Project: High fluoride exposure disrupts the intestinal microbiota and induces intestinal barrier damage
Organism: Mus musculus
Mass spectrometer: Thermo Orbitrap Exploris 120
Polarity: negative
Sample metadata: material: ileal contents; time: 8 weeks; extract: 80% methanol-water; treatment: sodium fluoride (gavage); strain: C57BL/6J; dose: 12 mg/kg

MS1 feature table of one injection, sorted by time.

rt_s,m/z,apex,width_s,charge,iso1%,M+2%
364,923.6109,1.5e6,2,1,55,19
364,885.5967,9.1e5,2,1,57,20
364,560.2310,8.0e5,2,1,45,-
364,947.6112,4.5e5,3,1,76,-
364,100.9293,3.9e5,8,-,-,-
365,409.3060,2.0e6,3,1,30,-
365,961.6244,9.9e5,3,1,59,20
365,509.2317,6.4e5,2,1,43,-
365,823.5814,5.3e5,2,1,40,-
365,861.5960,4.2e5,2,1,61,-
365,416.2564,3.9e5,2,1,35,28
365,626.2389,1.1e6,3,1,36,32
365,486.2851,5.7e5,36,-,-,-
365,548.2959,1.1e6,4,1,29,-
366,403.2844,1.0e6,3,-,-,-
366,485.2817,1.6e6,40,-,-,-
366,319.2270,7.0e5,2,1,24,-
366,492.3103,4.6e5,2,1,34,-
366,249.1491,4.3e5,3,1,19,-
367,395.2905,2.4e6,2,1,27,-
367,392.2794,1.8e6,2,1,26,-
367,100.9365,6.6e5,3,-,-,-
367,577.3736,4.7e5,4,1,40,-
367,495.2154,4.9e5,3,1,44,-
367,492.2047,4.4e5,2,1,37,-
367,460.1786,2.3e6,2,1,31,8
367,396.2300,1.3e6,2,1,21,29
367,299.2584,1.1e6,2,1,17,-
368,485.3261,1.2e6,3,1,32,-
368,636.3482,4.2e5,4,-,-,-
368,640.2909,1.8e6,4,1,40,15
368,668.2859,1.2e6,4,1,39,17
368,558.3323,9.1e5,4,1,32,32
369,453.3004,1.4e6,2,1,34,-
369,499.3058,1.0e6,2,1,34,-
369,399.2485,3.8e5,2,-,-,-
369,372.2300,1.8e6,2,1,22,30
369,404.2408,6.6e5,2,1,24,-
369,532.1816,5.1e5,2,1,30,-
369,455.1526,5.1e5,2,1,33,29
369,673.5146,4.3e5,2,1,44,-
369,428.2829,4.0e5,3,-,-,-
369,117.9284,2.8e6,10,-,-,-
369,432.2567,1.7e6,2,1,25,-
369,499.0915,4.9e5,2,1,26,37
369,859.6167,4.4e5,2,1,41,-
369,497.0950,4.1e5,2,1,36,-
369,521.4930,4.1e5,29,-,-,-
369,371.2217,4.0e5,2,-,-,-
370,342.2638,1.6e6,2,1,21,-
370,455.3157,7.0e5,2,1,32,-
370,312.8353,6.8e5,6,-,-,-
370,100.9293,3.8e5,7,-,-,-
370,408.2566,8.0e5,2,1,23,-
370,442.1891,4.5e5,3,1,25,-
370,98.9389,2.4e6,7,-,-,-
370,153.8682,2.2e6,9,-,-,-
371,398.2690,1.6e6,2,1,29,-
371,620.2262,4.8e5,5,-,-,-
371,680.1585,4.6e5,5,1,50,26
371,410.2899,4.0e5,2,1,30,-
371,479.3371,6.2e5,2,-,-,-
371,498.1936,3.9e5,2,1,38,-
372,489.2516,4.8e5,12,1,39,-
372,626.2387,1.6e6,5,1,40,36
372,439.2508,7.6e5,13,-,-,-
373,468.3108,1.9e6,2,1,29,7
373,400.2846,1.6e6,2,1,25,-
373,483.3167,8.9e5,5,-,-,-
373,578.2395,6.3e5,5,1,28,-
373,983.6064,5.4e5,4,1,55,25
373,443.2457,5.7e5,9,-,-,-
373,500.2105,5.3e5,2,1,37,-
373,548.2958,2.3e6,5,1,31,-
374,408.2564,3.9e5,2,1,30,-
374,406.2952,1.5e6,2,1,27,-
374,295.2271,5.7e5,3,1,19,-
375,376.2859,5.2e5,2,1,28,-
375,506.2203,4.7e5,2,1,41,-
375,117.9284,2.4e6,3,-,-,-
375,474.1941,1.1e6,2,1,38,-
375,121.9993,4.3e5,48,-,-,-
376,559.3355,7.8e5,8,-,-,-
376,641.2933,1.9e6,8,-,-,-
376,450.1940,1.7e6,2,1,31,8
376,418.2953,1.1e6,2,1,27,-
376,386.2455,6.7e5,2,1,23,38
377,637.3509,4.3e5,8,-,-,-
377,560.3291,8.6e5,7,-,-,-
377,468.2047,8.6e5,3,1,32,11
378,558.3321,2.7e6,7,-,-,-
378,636.3480,1.3e6,8,-,-,-
378,651.3723,1.2e6,7,1,39,11
378,642.2950,5.5e5,7,-,-,-
378,271.2272,2.1e6,3,1,20,-
378,356.2794,1.0e6,2,1,23,-
378,362.2688,2.3e6,2,1,27,-
378,462.1941,4.7e5,2,1,37,-
379,506.3241,8.0e5,4,1,26,-
379,548.2097,1.1e6,2,1,46,12
